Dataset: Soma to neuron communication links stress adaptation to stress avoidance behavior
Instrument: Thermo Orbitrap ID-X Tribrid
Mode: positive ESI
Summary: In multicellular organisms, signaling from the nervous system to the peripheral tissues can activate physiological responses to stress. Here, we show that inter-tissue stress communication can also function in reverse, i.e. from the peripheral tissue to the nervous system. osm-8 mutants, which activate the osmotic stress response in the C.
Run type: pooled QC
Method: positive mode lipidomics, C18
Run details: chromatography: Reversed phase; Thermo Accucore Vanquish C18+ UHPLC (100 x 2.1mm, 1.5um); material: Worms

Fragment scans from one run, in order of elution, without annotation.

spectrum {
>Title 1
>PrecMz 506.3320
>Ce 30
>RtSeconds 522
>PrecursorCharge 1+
Peak m/z	norm. int.
54.3619	82
71.7785	85
99.0439	100
119.6789	84
257.6138	95
424.7418	82
}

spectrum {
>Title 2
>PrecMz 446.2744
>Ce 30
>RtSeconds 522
Peak m/z	norm. int.
88.0078	47
88.1118	100
102.1272	52
141.0736	55
182.1190	43
360.0288	61
}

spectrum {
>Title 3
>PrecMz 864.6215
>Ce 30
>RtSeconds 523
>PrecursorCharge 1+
Peak m/z	norm. int.
92.9989	2
102.0892	2
184.0731	100
190.7702	2
}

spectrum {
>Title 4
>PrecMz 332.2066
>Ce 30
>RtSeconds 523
Peak m/z	norm. int.
66.0674	49
88.1118	61
112.0302	48
139.9108	58
169.0860	100
}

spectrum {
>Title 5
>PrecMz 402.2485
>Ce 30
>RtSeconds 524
Peak m/z	norm. int.
51.5446	59
59.1790	49
88.1120	100
109.1515	55
348.4810	56
}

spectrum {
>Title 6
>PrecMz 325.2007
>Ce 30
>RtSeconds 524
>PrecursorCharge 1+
Peak m/z	norm. int.
60.9704	88
87.9902	99
134.1054	91
156.0644	100
174.1969	84
224.8826	79
}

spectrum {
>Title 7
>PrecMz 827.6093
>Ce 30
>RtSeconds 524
Peak m/z	norm. int.
102.0552	7
146.9816	67
166.0262	4
184.0732	59
185.0768	5
303.0197	4
309.0601	4
327.2891	13
489.2339	5
611.5022	21
623.5051	24
645.4847	100
645.6141	6
769.4751	26
}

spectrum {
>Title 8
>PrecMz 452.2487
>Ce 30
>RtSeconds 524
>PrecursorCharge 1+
Peak m/z	norm. int.
61.4680	60
89.0590	74
133.0865	100
184.1204	58
184.7210	72
}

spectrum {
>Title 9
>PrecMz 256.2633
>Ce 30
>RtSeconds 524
Peak m/z	norm. int.
60.8216	25
101.6301	21
102.8911	22
107.9746	21
193.3234	21
256.2640	100
}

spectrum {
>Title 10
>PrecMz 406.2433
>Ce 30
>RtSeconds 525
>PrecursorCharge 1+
Peak m/z	norm. int.
52.8175	90
63.1761	99
69.9901	94
72.6116	100
86.5443	96
242.7283	81
}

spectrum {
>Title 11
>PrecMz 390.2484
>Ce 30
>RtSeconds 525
Peak m/z	norm. int.
57.0697	14
67.8815	11
149.0229	100
177.0043	11
}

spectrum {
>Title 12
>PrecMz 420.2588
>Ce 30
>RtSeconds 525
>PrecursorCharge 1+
Peak m/z	norm. int.
96.7566	87
109.2984	89
115.0744	100
151.9420	92
166.5063	94
}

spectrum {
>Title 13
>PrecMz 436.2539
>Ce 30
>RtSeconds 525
Peak m/z	norm. int.
112.8818	42
147.1827	38
149.0233	100
176.0356	39
185.8098	46
}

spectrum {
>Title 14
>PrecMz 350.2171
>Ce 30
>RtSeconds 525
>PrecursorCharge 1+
Peak m/z	norm. int.
83.3973	100
89.2169	89
98.6745	97
137.0933	94
149.2073	91
208.2595	91
}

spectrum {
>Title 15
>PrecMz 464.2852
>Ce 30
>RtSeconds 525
Peak m/z	norm. int.
51.1710	55
56.1928	58
70.6852	60
88.1120	80
89.3607	60
92.7234	73
132.5901	66
160.4445	61
192.8002	74
213.4864	56
361.0285	100
}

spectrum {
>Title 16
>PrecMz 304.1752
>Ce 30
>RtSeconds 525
Peak m/z	norm. int.
51.9149	92
64.2696	100
}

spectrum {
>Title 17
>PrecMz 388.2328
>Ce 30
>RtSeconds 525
Peak m/z	norm. int.
56.0105	82
88.1123	100
148.9598	90
189.0885	75
354.1455	78
365.3624	76
384.6595	81
}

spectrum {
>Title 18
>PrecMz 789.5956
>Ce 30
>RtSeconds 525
Peak m/z	norm. int.
86.0963	20
90.8809	11
146.9821	53
167.8750	13
177.8332	12
184.0734	100
585.4897	22
607.4709	85
}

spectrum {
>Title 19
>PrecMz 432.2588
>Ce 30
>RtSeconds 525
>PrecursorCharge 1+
Peak m/z	norm. int.
74.9206	61
88.1121	100
117.9170	76
144.1438	54
}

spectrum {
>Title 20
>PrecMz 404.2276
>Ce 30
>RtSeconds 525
Peak m/z	norm. int.
59.3515	82
67.3611	87
110.4444	98
123.9172	80
134.5281	74
244.4233	100
295.4499	83
}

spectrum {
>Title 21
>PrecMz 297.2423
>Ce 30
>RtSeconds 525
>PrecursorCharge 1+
Peak m/z	norm. int.
111.2204	89
118.3601	85
138.4664	96
140.1430	85
148.0782	88
183.4721	100
213.1015	91
}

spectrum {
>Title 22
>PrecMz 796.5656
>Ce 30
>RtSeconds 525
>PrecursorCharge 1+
Peak m/z	norm. int.
86.0963	6
87.0998	4
92.0707	2
184.0424	3
184.0732	100
185.0765	40
186.0778	34
187.0811	7
188.1462	3
}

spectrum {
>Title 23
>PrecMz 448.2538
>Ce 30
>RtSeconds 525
Peak m/z	norm. int.
50.3916	81
57.7800	87
59.8226	83
71.0548	86
81.2893	83
100.6727	76
230.1300	90
268.0567	100
}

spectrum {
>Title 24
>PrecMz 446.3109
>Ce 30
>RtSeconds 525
Peak m/z	norm. int.
65.9636	56
88.1120	73
144.1760	100
166.1095	74
310.7731	74
360.0288	81
}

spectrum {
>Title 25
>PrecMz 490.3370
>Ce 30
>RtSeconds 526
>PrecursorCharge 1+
Peak m/z	norm. int.
64.7014	84
80.3859	90
88.1124	91
96.2742	89
151.7134	76
379.9292	86
455.7469	100
}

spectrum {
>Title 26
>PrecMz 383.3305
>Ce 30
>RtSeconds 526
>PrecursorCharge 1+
Peak m/z	norm. int.
53.1010	21
118.0475	22
121.2453	24
216.4935	19
270.5411	19
383.3308	100
}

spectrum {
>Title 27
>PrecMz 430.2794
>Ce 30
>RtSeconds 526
Peak m/z	norm. int.
57.4792	90
88.1122	100
148.0549	84
225.2686	86
}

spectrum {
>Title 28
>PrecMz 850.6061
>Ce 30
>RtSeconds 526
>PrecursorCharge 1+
Peak m/z	norm. int.
124.9992	1
184.0731	100
709.4494	1
792.5578	6
}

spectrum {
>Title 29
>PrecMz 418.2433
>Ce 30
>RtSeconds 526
Peak m/z	norm. int.
72.6418	80
75.6080	83
88.1119	100
191.7158	89
210.2870	86
267.3502	97
408.7346	100
}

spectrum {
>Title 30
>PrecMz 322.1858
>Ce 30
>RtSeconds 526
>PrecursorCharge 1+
Peak m/z	norm. int.
60.8953	90
111.0797	94
113.0591	100
205.1697	97
280.0346	94
}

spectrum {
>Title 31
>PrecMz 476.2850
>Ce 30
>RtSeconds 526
Peak m/z	norm. int.
57.4326	80
77.1256	100
176.3983	95
241.7759	90
254.3466	83
}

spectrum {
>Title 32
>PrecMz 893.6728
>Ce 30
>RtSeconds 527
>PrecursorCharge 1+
Peak m/z	norm. int.
101.6953	40
113.4540	40
184.0736	100
336.7681	39
343.7511	40
}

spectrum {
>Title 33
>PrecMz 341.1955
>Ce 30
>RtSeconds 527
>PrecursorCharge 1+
Peak m/z	norm. int.
50.5526	98
51.0642	96
55.2556	91
60.5817	100
}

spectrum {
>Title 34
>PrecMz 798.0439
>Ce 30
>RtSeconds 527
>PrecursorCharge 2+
Peak m/z	norm. int.
184.0731	100
185.0767	13
186.0777	15
196.9252	8
514.7448	8
579.3629	7
631.4886	8
1547.3678	9
}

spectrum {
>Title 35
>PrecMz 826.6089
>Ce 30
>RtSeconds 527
Peak m/z	norm. int.
101.4090	5
143.1917	6
171.7419	5
173.5563	5
184.0732	100
234.0647	5
}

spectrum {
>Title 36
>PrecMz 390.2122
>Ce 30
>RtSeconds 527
Peak m/z	norm. int.
149.0231	100
167.0324	17
182.9387	11
200.8882	12
}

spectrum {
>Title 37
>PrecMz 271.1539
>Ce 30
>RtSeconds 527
Peak m/z	norm. int.
52.7939	84
53.5893	75
58.3237	83
69.3048	79
81.0241	97
93.4239	89
126.6001	100
}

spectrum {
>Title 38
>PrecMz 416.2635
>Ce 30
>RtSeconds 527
Peak m/z	norm. int.
55.6725	64
56.1675	77
65.4355	68
68.3765	73
166.7523	61
196.3226	59
206.4529	62
341.1767	100
409.2171	69
}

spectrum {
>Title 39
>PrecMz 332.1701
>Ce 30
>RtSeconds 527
Peak m/z	norm. int.
122.1383	90
164.8815	92
172.8721	100
199.1303	91
}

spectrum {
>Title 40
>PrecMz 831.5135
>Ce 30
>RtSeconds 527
Peak m/z	norm. int.
124.9994	3
184.0731	100
185.0765	9
}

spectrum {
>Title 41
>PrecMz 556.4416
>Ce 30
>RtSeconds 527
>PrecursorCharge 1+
Peak m/z	norm. int.
89.0595	100
133.0853	54
401.8385	45
510.2223	45
}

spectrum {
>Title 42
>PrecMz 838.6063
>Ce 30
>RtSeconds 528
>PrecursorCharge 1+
Peak m/z	norm. int.
137.1649	8
184.0730	100
204.4600	7
406.1233	9
}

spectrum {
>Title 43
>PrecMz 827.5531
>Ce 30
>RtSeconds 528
Peak m/z	norm. int.
146.9816	79
152.8235	5
184.0730	64
185.0767	6
526.3307	6
596.6644	5
623.5012	23
645.4860	100
769.4760	25
}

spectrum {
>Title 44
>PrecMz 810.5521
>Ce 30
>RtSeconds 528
Peak m/z	norm. int.
86.0964	6
87.0999	2
125.0003	3
132.0242	2
146.9820	4
184.0730	100
185.0767	29
186.0772	24
187.0807	4
369.2917	2
524.3195	4
612.4924	2
631.4696	2
645.4881	2
}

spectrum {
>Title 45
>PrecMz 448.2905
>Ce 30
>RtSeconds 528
Peak m/z	norm. int.
60.1111	90
63.6306	95
66.3972	100
147.7788	95
221.9448	99
254.5902	95
}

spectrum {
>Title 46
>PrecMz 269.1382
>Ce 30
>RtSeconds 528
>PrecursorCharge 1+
Peak m/z	norm. int.
56.3030	100
61.9295	95
63.7158	97
87.0608	92
}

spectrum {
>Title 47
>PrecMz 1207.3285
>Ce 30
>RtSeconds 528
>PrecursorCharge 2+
Peak m/z	norm. int.
184.0732	100
185.0787	9
225.4362	7
392.2216	7
469.8870	9
490.3286	13
524.3132	18
631.4678	17
632.4722	9
633.4823	9
645.4843	16
755.4633	12
792.5709	9
814.5327	10
}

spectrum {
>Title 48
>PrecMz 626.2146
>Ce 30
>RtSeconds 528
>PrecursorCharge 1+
Peak m/z	norm. int.
85.8659	63
285.0572	60
355.0704	100
404.2887	65
}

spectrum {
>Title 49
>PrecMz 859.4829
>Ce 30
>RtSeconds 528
Peak m/z	norm. int.
102.0914	100
123.1175	82
162.9726	50
184.0742	93
202.1071	100
216.1239	59
284.1858	52
285.1808	58
333.4066	53
697.9608	59
}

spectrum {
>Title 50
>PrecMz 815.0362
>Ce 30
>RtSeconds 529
Peak m/z	norm. int.
86.0963	25
95.0853	2
135.1163	2
146.9816	71
184.0737	6
325.2736	7
453.2358	2
487.2211	5
609.4868	10
610.4909	3
631.4691	100
632.4727	42
755.4614	28
756.4645	13
}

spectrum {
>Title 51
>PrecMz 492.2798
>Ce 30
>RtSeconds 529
Peak m/z	norm. int.
102.7497	76
120.9925	75
143.0729	83
145.4742	72
195.3203	100
310.5003	77
401.8014	75
}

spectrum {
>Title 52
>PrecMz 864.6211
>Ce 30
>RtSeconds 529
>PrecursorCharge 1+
Peak m/z	norm. int.
106.1057	3
108.1055	3
116.8733	3
184.0732	100
276.1976	3
537.4981	3
627.0000	3
705.7753	3
806.5706	5
}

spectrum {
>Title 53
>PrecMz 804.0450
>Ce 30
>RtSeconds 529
Peak m/z	norm. int.
86.0963	8
125.0001	2
146.9814	10
159.8571	1
184.0731	100
185.0767	3
524.3146	4
619.4697	1
620.4739	4
631.4703	10
632.4777	5
755.4611	4
756.4625	3
792.5590	2
}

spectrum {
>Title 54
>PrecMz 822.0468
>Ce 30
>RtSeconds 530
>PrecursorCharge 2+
Peak m/z	norm. int.
184.0731	100
185.0763	13
186.0785	19
321.4680	10
361.8354	10
469.5847	12
490.3308	14
524.3159	22
525.3201	12
617.4138	10
631.4683	23
645.4874	14
}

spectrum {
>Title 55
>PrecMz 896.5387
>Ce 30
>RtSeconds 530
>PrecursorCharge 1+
Peak m/z	norm. int.
107.0397	23
146.9819	52
148.8607	23
184.0735	32
206.9070	24
631.4714	100
755.4583	45
814.5394	37
}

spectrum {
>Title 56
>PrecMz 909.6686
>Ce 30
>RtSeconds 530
Peak m/z	norm. int.
115.0521	4
139.9795	4
184.0530	4
184.0732	100
300.0160	9
301.0148	7
302.0094	5
370.1521	4
490.3291	9
495.7617	4
524.3172	8
594.4448	4
792.5510	10
}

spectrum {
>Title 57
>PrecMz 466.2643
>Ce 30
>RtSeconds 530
Peak m/z	norm. int.
103.9861	79
163.0891	100
305.3088	80
366.0442	87
}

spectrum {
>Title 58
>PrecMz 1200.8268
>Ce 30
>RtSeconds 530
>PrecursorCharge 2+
Peak m/z	norm. int.
184.0728	100
229.3971	9
305.3984	8
323.3434	8
490.3291	10
524.3190	15
631.4706	21
632.4728	15
792.5510	12
814.5394	16
815.5429	25
1278.6230	9
}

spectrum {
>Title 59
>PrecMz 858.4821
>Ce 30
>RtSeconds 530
Peak m/z	norm. int.
102.0913	41
123.1173	35
168.0338	21
184.0725	100
202.1083	26
285.1822	36
763.2415	22
773.6031	22
}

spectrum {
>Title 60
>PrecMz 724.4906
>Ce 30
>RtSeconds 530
Peak m/z	norm. int.
200.8482	45
385.7886	54
567.2833	50
583.4729	100
}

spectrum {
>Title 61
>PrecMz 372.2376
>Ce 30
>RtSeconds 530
Peak m/z	norm. int.
97.8037	83
106.8258	78
156.4737	100
209.7010	99
255.7296	84
}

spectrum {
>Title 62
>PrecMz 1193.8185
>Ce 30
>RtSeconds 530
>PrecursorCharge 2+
Peak m/z	norm. int.
165.2153	34
181.6332	34
184.0743	100
187.2735	33
190.3538	32
221.7694	36
448.5077	40
726.8754	40
1288.6711	38
2007.1199	38
}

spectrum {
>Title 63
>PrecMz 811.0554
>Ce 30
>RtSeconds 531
Peak m/z	norm. int.
86.0965	14
109.1012	4
146.9812	8
184.0731	100
185.0761	25
186.0782	21
187.0808	5
391.8199	4
449.9014	5
490.3277	7
524.3148	11
572.1496	4
631.4688	5
645.4885	6
}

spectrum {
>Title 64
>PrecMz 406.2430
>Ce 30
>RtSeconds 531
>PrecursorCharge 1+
Peak m/z	norm. int.
58.4952	80
82.2928	85
102.5525	86
103.7638	79
174.4903	90
175.2210	100
176.3132	83
275.0783	84
289.5467	84
}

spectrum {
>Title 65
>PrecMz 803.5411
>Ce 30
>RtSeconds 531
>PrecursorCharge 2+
Peak m/z	norm. int.
184.0730	100
185.0772	4
234.6770	1
298.7551	1
524.3178	2
525.3246	3
631.4662	2
632.4768	3
633.4782	2
}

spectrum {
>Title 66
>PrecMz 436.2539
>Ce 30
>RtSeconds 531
Peak m/z	norm. int.
52.0710	95
54.9739	92
55.9803	94
69.0718	96
106.1354	100
145.1545	93
173.9666	97
200.9424	87
276.7422	88
331.0236	89
337.9136	94
405.9137	97
410.9849	87
413.2928	88
}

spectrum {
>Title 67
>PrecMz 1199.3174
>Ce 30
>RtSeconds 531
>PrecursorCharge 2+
Peak m/z	norm. int.
169.2822	5
184.0729	100
322.3466	6
524.3157	11
631.4693	34
632.4783	12
755.4584	24
756.4610	8
792.5564	18
793.5577	7
814.5301	34
815.5369	12
1029.2223	6
1166.7810	5
}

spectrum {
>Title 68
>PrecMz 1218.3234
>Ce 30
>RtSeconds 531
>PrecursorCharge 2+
Peak m/z	norm. int.
182.9147	20
184.0731	100
192.9432	19
244.1526	23
319.9902	21
490.3262	31
524.3126	33
631.4771	56
640.8809	22
722.0641	22
755.4642	25
814.5402	31
}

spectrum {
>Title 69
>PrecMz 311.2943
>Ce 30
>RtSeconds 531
Peak m/z	norm. int.
51.5571	85
52.7469	82
60.1319	81
75.2606	84
81.6619	79
109.1012	88
111.7192	84
177.3103	80
195.1006	100
}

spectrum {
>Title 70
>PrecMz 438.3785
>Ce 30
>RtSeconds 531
Peak m/z	norm. int.
89.0595	100
210.0783	82
223.1926	80
302.7705	76
333.9025	83
}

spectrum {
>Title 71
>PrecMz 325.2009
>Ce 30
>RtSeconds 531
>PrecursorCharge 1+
Peak m/z	norm. int.
59.0241	73
114.8581	83
256.0953	97
291.7899	100
}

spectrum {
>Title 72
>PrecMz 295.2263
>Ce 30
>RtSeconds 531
Peak m/z	norm. int.
53.8690	89
55.5054	100
72.3462	84
127.6469	89
167.2507	97
183.1556	79
295.2224	96
}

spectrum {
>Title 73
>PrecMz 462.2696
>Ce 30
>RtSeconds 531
Peak m/z	norm. int.
137.1523	84
149.0439	98
226.0105	100
341.0162	99
}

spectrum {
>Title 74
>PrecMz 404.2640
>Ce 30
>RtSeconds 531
Peak m/z	norm. int.
86.0096	91
165.4225	100
166.2928	85
269.8154	86
}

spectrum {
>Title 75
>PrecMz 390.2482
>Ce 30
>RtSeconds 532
Peak m/z	norm. int.
60.4067	15
63.7512	16
77.3595	17
87.0881	14
121.2982	14
126.5663	14
149.0230	100
155.5654	15
}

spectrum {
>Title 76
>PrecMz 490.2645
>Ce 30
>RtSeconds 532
Peak m/z	norm. int.
79.0744	68
225.2062	87
301.7483	71
314.7538	100
479.0720	80
}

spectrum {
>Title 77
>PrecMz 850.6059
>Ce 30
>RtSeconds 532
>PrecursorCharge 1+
Peak m/z	norm. int.
124.9999	2
184.0731	100
792.5483	6
}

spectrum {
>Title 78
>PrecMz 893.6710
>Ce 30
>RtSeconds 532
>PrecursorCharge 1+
Peak m/z	norm. int.
103.6106	24
147.5781	25
184.0733	100
}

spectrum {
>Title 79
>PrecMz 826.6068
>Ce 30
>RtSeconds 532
Peak m/z	norm. int.
87.6836	6
92.4024	5
184.0729	100
768.5574	7
}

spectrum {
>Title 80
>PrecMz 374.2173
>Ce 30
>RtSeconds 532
Peak m/z	norm. int.
181.7415	83
188.3303	85
238.8633	100
}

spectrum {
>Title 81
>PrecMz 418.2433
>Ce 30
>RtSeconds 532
Peak m/z	norm. int.
82.0433	98
83.5505	100
94.6220	89
105.6063	87
}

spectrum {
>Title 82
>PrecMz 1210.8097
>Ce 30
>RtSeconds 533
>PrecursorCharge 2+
Peak m/z	norm. int.
184.0734	12
631.4664	100
632.4745	37
755.4582	83
756.4646	22
814.5353	100
815.5414	35
1729.8770	14
}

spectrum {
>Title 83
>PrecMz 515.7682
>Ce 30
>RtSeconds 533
Peak m/z	norm. int.
74.5638	90
84.8264	97
116.8219	92
121.6134	95
145.2597	95
239.0605	90
403.9557	94
432.6350	100
}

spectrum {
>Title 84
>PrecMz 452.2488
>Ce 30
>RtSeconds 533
Peak m/z	norm. int.
68.5751	93
70.4682	100
143.4484	82
151.8550	86
207.3276	96
270.8666	89
426.1574	91
}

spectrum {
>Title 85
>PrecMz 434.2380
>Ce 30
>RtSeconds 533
Peak m/z	norm. int.
52.8224	82
54.2673	77
63.4092	83
73.0732	80
79.1522	90
136.4995	80
180.9472	89
379.0969	100
}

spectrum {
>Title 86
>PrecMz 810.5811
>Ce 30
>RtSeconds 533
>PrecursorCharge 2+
Peak m/z	norm. int.
184.0728	100
298.9880	12
490.3283	30
524.3149	46
525.3151	22
686.2512	13
1080.4987	12
1124.8790	12
1376.2418	13
}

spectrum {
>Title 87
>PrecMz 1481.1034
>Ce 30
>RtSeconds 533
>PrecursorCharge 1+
Peak m/z	norm. int.
184.0731	100
185.0769	6
453.5526	2
792.5532	3
}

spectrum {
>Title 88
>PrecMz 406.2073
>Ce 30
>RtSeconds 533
Peak m/z	norm. int.
54.9194	85
112.0117	100
331.0517	100
402.0713	89
}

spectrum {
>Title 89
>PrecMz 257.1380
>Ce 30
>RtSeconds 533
Peak m/z	norm. int.
82.7085	100
138.1392	97
}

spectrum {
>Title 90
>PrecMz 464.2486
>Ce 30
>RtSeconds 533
Peak m/z	norm. int.
61.9170	96
121.9456	83
125.9315	100
138.9517	90
163.9374	82
}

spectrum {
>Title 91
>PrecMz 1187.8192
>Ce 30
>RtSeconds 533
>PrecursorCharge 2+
Peak m/z	norm. int.
184.0738	100
238.0144	11
524.3143	18
600.9047	13
607.4706	15
631.4674	26
755.4702	14
814.5449	17
857.5526	12
903.1253	14
1416.9624	12
}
